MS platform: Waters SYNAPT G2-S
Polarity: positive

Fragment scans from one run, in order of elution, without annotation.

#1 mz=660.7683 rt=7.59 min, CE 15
{"mass": [129.102,658.835,655.740,660.765,226.118,655.534,655.939,240.135,635.323,213.088,658.134,130.049,656.357,585.248,139.086,147.077,185.092,222.125,657.943,215.138,656.153,635.723,658.325,198.123,585.804,655.990,656.336,651.934,241.081,652.134,635.518,656.346,514.263,603.480,633.318,638.722], "h": [100,64,33,27,27,19,18,17,17,14,13,12,10,10,9,9,9,8,8,8,8,7,7,7,7,7,7,6,6,6,6,6,6,6,6,6]}

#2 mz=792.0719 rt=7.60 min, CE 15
{"mass": [792.068,129.102,226.117,789.231,185.092,723.359,779.408,789.069,722.861,788.894,769.635,774.387,779.723,240.132,774.137,209.091,745.631,789.411,789.053,754.730,723.580,764.873,240.099,167.082,240.138,789.571,773.881,769.395,789.251,773.635,257.123,213.084,749.594,183.148,213.090,497.233], "h": [100,26,7,6,5,5,4,4,4,4,4,4,3,3,3,3,3,3,3,3,3,3,3,3,2,2,2,2,2,2,2,2,2,2,2,2]}

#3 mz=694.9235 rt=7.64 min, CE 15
{"mass": [129.102,655.740,655.945,656.148,635.130,661.746,656.537,655.545,658.128,226.120,655.689,690.348,691.329,240.133,442.229,676.704,299.015,668.357,654.122,638.518,585.243,635.317,642.297,653.146,675.266,215.140,694.927,502.968,652.346,227.122,590.334,615.719,679.206,573.061,581.261,658.393], "h": [100,72,67,50,28,26,23,20,20,20,19,19,18,18,17,17,16,16,16,15,15,15,15,15,15,14,13,13,13,13,13,13,13,13,13,13]}

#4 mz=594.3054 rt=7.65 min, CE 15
{"mass": [129.103,213.085,240.133,226.119,573.874,185.089,140.071,590.831,590.584,516.289,555.888,129.067,139.087,240.139,279.942,173.088,573.070,460.214,515.289,102.054,565.314,171.078,184.111,130.107,120.081,169.136,585.256,132.082,147.077,587.852,355.163,185.127,531.618,586.080,137.106,157.098], "h": [100,27,16,13,10,10,8,8,8,8,7,7,7,7,6,6,6,6,6,6,6,6,5,5,5,5,5,5,5,5,5,5,5,5,5,5]}

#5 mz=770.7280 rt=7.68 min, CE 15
{"mass": [129.103,770.728,745.888,727.636,213.091,749.120,136.076,769.090,369.193,226.117,620.571,740.034,685.441,240.135,671.301,763.312,764.194,749.973,714.123,606.816,658.286,167.083,657.254,762.588,761.341,754.395,658.838,599.261,678.341,767.388,589.225,492.770], "h": [100,78,52,49,44,43,40,40,38,37,36,34,33,32,32,30,30,30,30,29,29,29,29,29,29,29,28,28,27,26,26,25]}

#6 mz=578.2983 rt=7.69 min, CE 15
{"mass": [129.101,129.105,555.726,139.086,575.693,504.489,405.211,326.209,129.066,282.847,120.081,136.074,226.120,434.190,185.095,572.606,125.072,423.322,255.102,136.087,248.114,250.154,213.092,484.554,261.150,507.291,570.191,569.300,481.960,325.167,478.757,314.152,365.225,399.705,549.971,218.079], "h": [100,75,64,60,59,58,54,53,48,47,46,45,44,44,43,42,41,40,39,39,38,38,37,36,34,34,34,34,33,33,33,32,31,31,31,30]}

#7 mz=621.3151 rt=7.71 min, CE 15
{"mass": [129.102,226.120,615.908,110.071,240.138,173.126,213.087,585.245,586.983,584.627,208.106,518.241,593.660,106.051,609.638,548.598,195.080,212.102,512.266,562.330,509.240,611.658,310.140,590.258,258.158,576.765,240.134,568.315,619.716,139.088,535.258,180.115,572.303,619.519,256.093,329.200], "h": [100,22,14,13,13,13,13,13,12,11,11,11,10,10,10,10,10,10,9,9,9,9,9,9,8,8,8,8,8,8,8,8,8,8,8,8]}

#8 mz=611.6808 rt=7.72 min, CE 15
{"mass": [129.102,209.054,230.115,110.071,559.896,213.083,209.093,609.352,460.914,139.086,487.185,600.343,136.075,585.661,213.138,603.217,149.107,542.634,580.055,608.843,110.100,212.145,338.187,525.736,584.746,608.354,133.061,605.375,195.077,318.202,186.087,349.034,568.269,297.266,476.243,531.301], "h": [100,55,51,51,41,40,36,32,31,29,27,26,25,24,24,23,23,23,23,22,22,22,22,22,22,21,21,21,20,20,20,19,19,19,19,19]}

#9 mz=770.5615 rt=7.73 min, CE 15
{"mass": [129.102,770.556,770.568,658.837,763.234,240.133,213.084,768.051,740.894,185.094,748.160,226.117,750.099,713.615,470.238,630.255,763.161,624.816,732.093,196.107,758.366,726.133,767.733,714.891,768.550,183.150,561.258,222.120,745.876,749.193,762.751,275.170,220.884,120.080,759.870,655.748], "h": [100,82,49,25,21,19,17,15,14,12,12,12,11,11,10,9,9,9,9,9,9,9,9,9,9,9,9,9,8,8,8,8,8,8,8,8]}

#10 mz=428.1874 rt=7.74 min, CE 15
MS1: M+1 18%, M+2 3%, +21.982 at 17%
{"mass": [248.122,318.977,396.171,125.037,428.187,184.075,382.242,136.060,371.233,203.153,248.089,243.080,124.089,197.105,420.680,248.130,109.994,249.128,252.130,150.088,252.100,321.764,200.099,254.149,351.160,249.123,315.061,343.233,212.055,192.146,215.849,234.095,146.984,396.073,110.067,206.083], "h": [100,68,51,50,47,44,41,39,37,36,35,32,31,30,30,29,28,27,26,25,24,24,24,23,23,22,22,22,21,20,20,20,20,19,19,19]}

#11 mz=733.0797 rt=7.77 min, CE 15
{"mass": [129.102,690.345,733.083,240.134,696.556,670.552,686.349,688.348,655.750,226.118,713.650,699.389,656.341,673.941,213.085,725.510,730.796,714.531,102.054,701.280,730.575,704.513,351.168,713.348,722.927,683.549,719.424,721.073,730.353,707.869,724.370,570.751,655.935,667.462,634.824,729.650], "h": [100,34,25,24,22,20,20,20,18,18,18,17,16,16,16,15,15,15,15,15,14,14,14,14,14,14,14,14,13,13,13,13,13,13,12,12]}

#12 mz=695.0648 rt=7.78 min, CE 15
{"mass": [129.103,655.543,661.545,655.742,658.344,673.054,692.643,695.060,136.074,686.187,616.814,662.138,656.336,655.953,665.759,673.910,615.713,614.964,667.328,668.338,672.829,110.071,570.508,632.914,652.935,401.099,658.136,635.716,177.105,130.051,157.098,318.654,235.117,640.143,567.231,615.930], "h": [100,91,45,43,33,31,30,30,25,24,23,22,20,19,17,17,16,16,16,16,16,16,15,14,14,14,14,13,13,13,13,13,13,13,13,12]}

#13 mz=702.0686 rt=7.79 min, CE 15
{"mass": [129.102,655.752,655.550,696.218,240.099,656.160,690.931,656.146,429.233,692.141,661.343,702.060,213.085,599.032,676.335,472.220,693.607,699.931,196.113,674.523,684.630,655.736,656.746,692.694,226.116,136.076,635.735,195.077,607.104,666.221,692.210,262.156,684.858,655.531,368.197,678.779], "h": [100,49,42,42,32,29,27,26,25,24,24,23,23,22,20,20,20,20,20,20,19,18,18,18,18,18,18,18,18,17,17,17,17,16,16,16]}

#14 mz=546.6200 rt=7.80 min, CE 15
{"mass": [129.104,240.130,110.072,527.719,379.087,403.186,348.165,435.240,216.104,136.077,183.151,155.081,386.263,501.794,289.063,525.913,542.247,396.157,424.687,253.090,528.061,452.255,127.031,253.097,109.048,134.037,136.050,247.078,139.052,143.082,175.119,366.136,103.054,433.011,130.050,465.212], "h": [100,72,67,54,52,48,45,44,43,43,42,41,39,39,37,37,35,34,34,34,33,32,31,31,31,30,30,30,29,29,29,29,28,28,27,27]}

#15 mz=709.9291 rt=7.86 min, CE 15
{"mass": [129.103,655.943,655.739,226.118,656.142,213.087,707.356,656.343,707.498,655.544,709.929,661.544,655.751,635.317,661.343,185.092,707.637,240.132,209.092,638.930,661.747,195.113,205.098,707.927,244.128,222.124,585.247,639.127,129.067,661.332,313.186,344.125,195.076,106.050,657.939,140.071], "h": [100,52,33,32,31,22,22,21,20,19,17,16,16,15,15,14,14,13,12,11,10,9,9,9,9,9,9,9,8,8,8,8,8,8,8,8]}

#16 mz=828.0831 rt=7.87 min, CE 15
{"mass": [828.082,129.102,226.118,773.892,826.427,825.072,774.139,825.408,825.243,213.086,825.424,825.255,810.747,807.741,825.091,810.581,821.911,825.587,810.910,745.122,774.390,822.260,745.378,769.389,240.132,824.907,745.632,619.301,824.757,810.563,819.665,222.122,102.056,769.877,822.404,661.743], "h": [100,21,8,8,6,6,5,5,5,5,5,4,4,4,4,4,3,3,3,3,3,3,3,2,2,2,2,2,2,2,2,2,2,2,2,2]}

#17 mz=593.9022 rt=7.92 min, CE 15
{"mass": [129.102,120.081,240.133,209.090,226.116,226.121,139.086,290.275,585.243,216.136,311.227,205.099,110.073,344.124,174.099,223.127,525.943,140.070,212.141,212.104,268.131,130.088,155.082,483.515,491.262,468.001,320.143,323.172,444.209,538.273,545.252,163.093,312.117,339.659,486.861,544.204], "h": [100,31,26,23,19,18,17,17,16,15,15,14,13,13,13,13,13,13,13,13,13,12,12,12,12,11,11,11,11,11,11,10,10,10,10,10]}

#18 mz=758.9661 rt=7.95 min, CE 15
{"mass": [129.102,747.937,753.322,696.039,735.362,741.995,133.060,504.908,708.768,701.997,755.704,724.917,711.882,661.842,734.444,405.903,460.231,730.735,749.727,704.795,541.291,751.114,523.310,598.968,475.697,516.716,631.315,747.616,752.967,717.362,592.766,252.064,753.744,535.319,742.641,750.271], "h": [100,67,64,63,53,53,52,51,51,48,48,47,46,45,45,42,42,42,42,42,41,41,40,40,39,39,39,39,39,39,38,37,37,36,36,36]}

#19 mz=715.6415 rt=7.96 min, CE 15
{"mass": [129.103,709.066,688.516,141.101,711.700,688.124,711.874,712.380,596.697,673.849,258.157,712.361,635.727,710.739,199.106,110.072,598.797,618.265,681.278,688.863,690.994,665.657,711.329,657.938,712.698,222.123,660.314,666.458,332.220,249.034,226.158,587.262,709.206,609.335,637.508,693.117], "h": [100,42,32,31,30,29,28,26,26,24,24,23,23,22,21,21,21,21,20,20,19,19,19,18,18,18,18,18,18,18,18,17,17,17,17,17]}

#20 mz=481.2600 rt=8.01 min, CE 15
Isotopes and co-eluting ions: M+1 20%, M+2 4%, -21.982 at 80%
{"mass": [481.260], "h": [100]}

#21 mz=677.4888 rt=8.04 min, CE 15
{"mass": [129.102,226.119,646.635,618.893,169.100,494.236,612.529,631.139,657.327,669.689,126.057,240.141,503.720,563.254,607.654,669.606,639.307,670.689,612.344,662.027,674.335,136.075,588.659,654.340,213.089,579.609,458.259,640.364,661.321,575.281,623.833,640.851,141.100,582.375,485.771,665.850], "h": [100,51,38,35,34,33,33,33,30,28,27,25,25,25,23,23,23,23,22,22,21,21,21,20,20,20,19,19,19,19,19,19,19,19,19,19]}

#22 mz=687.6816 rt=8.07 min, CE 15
{"mass": [687.680,129.101,240.102,240.133,239.148,145.060,682.332,650.340,645.723,682.681,612.334,659.572,680.889,528.538,681.665,681.565,678.668,126.922,679.618,682.567,669.614,101.073,503.204,668.084,240.139,606.243,530.236,638.121,658.187,676.004,581.928,601.031,640.704,331.125,565.978,637.312], "h": [100,36,19,15,14,14,13,12,12,12,12,11,11,11,10,10,10,10,10,10,9,9,9,9,9,9,8,8,8,8,8,8,8,8,8,8]}

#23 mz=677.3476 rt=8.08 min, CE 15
{"mass": [129.103,643.829,677.352,110.073,226.120,675.815,102.056,571.244,136.076,613.525,652.355,655.753,657.237,645.195,666.272,512.720,647.263,564.274,673.267,658.834,675.604,120.079,562.315,153.102,540.292,662.685,195.111,576.821,621.313,662.880,389.740,466.162,570.958,661.530,449.983], "h": [100,50,49,46,44,43,42,41,41,37,36,36,35,33,33,33,32,31,30,30,30,29,28,28,27,27,27,27,27,27,26,26,26,26,25]}

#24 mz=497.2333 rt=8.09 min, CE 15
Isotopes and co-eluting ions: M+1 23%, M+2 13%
{"mass": [497.230,376.773,437.233,472.169,497.240,326.169,336.189,321.888,110.069,252.132,140.013,150.104,407.141,472.264,136.066,131.089,415.980,129.102,442.171,443.200,193.036,205.076,114.004,389.867,195.118,259.110,358.172,410.117,472.036,235.876,349.963,172.058,335.843,409.210,125.107,175.120], "h": [100,68,51,51,47,39,37,32,31,27,25,24,24,23,22,21,21,21,20,20,20,20,19,19,18,18,18,18,18,18,18,17,17,17,16,16]}

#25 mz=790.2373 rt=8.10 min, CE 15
{"mass": [129.103,750.600,763.635,661.941,136.077,733.846,768.890,667.019,776.191,712.359,749.754,735.596,756.201,723.605,785.616,175.116,667.269,694.896,785.402,716.306,387.150,211.144,778.884,779.383,240.135,476.265,784.710,743.695,659.609,725.663,288.115,741.373,742.030], "h": [100,69,66,56,48,46,44,42,42,41,41,41,41,40,39,39,39,39,37,36,35,34,34,34,33,33,33,32,32,32,31,30,30]}

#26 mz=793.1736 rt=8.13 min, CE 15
{"mass": [789.568,316.113,227.063,288.115,245.075,671.579,789.585,781.654,129.099,102.056,740.789,707.358,771.348,772.308,762.078,472.221,711.220,662.624,772.370,791.020,387.160,774.927,617.330,791.640,745.396,773.210,709.383,730.225,739.352,769.338,777.960,789.276,497.601,772.498,746.403], "h": [100,98,59,52,50,49,42,39,34,33,33,32,31,31,30,29,29,28,28,28,28,28,28,28,27,26,26,26,26,26,25,25,25,25,24]}

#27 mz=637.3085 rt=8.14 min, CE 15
{"mass": [637.304,129.103,226.118,213.085,555.963,110.072,631.637,624.336,497.780,185.096,631.303,209.093,171.077,512.923,130.104,608.277,199.105,553.272,581.890,614.628,423.193,240.132,222.123,244.127,184.108,432.233,521.235,185.089,513.235,583.638,630.306,234.138,596.272,244.134,173.091,355.163], "h": [100,55,34,25,14,14,14,13,13,13,12,12,12,10,10,9,9,8,8,8,8,8,8,8,8,7,7,7,7,7,7,7,7,7,7,7]}

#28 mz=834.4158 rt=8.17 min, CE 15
{"mass": [816.597,832.800,778.635,828.964,756.345,831.578,698.574,713.367,327.262,706.373,816.374,827.230,784.415,803.579,802.408,110.070,828.703,830.264,808.614,791.379,716.022,760.611,755.386,716.384,478.911,483.217,808.911,645.657,826.572,685.034,794.077,795.067,355.234,243.098,684.361,752.967], "h": [100,100,99,96,92,91,90,89,87,85,76,76,75,74,70,70,68,67,65,64,59,59,58,57,56,56,56,55,55,53,52,52,51,50,50,50]}

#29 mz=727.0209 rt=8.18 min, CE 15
{"mass": [717.961,667.664,668.564,110.072,668.333,700.595,695.555,714.006,665.355,705.615,682.698,620.696,660.933,129.105,234.102,565.032,199.068,614.644,709.726,641.648,652.785,497.751,606.284,681.950,472.277,663.365,710.582,120.081,333.162,353.213,385.846,395.242,565.816,167.081,705.005,712.403], "h": [100,90,89,88,88,80,79,76,74,70,65,60,59,56,55,55,54,54,54,54,54,53,53,52,51,50,49,48,47,46,46,45,45,44,44,44]}

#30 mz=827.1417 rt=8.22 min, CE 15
{"mass": [825.378,780.510,827.136,129.103,766.377,719.875,745.083,762.878,790.314,556.294,796.076,551.220,819.361,516.926,814.180,780.902,778.574,766.483,820.352,821.417,825.004,740.316,747.325,770.132,548.281,807.071,809.400,778.353,822.874,456.216,819.828,483.065,609.783,790.521,784.118,812.913], "h": [100,60,60,49,45,43,41,40,40,38,37,37,37,35,35,34,34,33,33,33,33,32,32,32,32,32,32,30,30,29,28,28,28,28,27,27]}
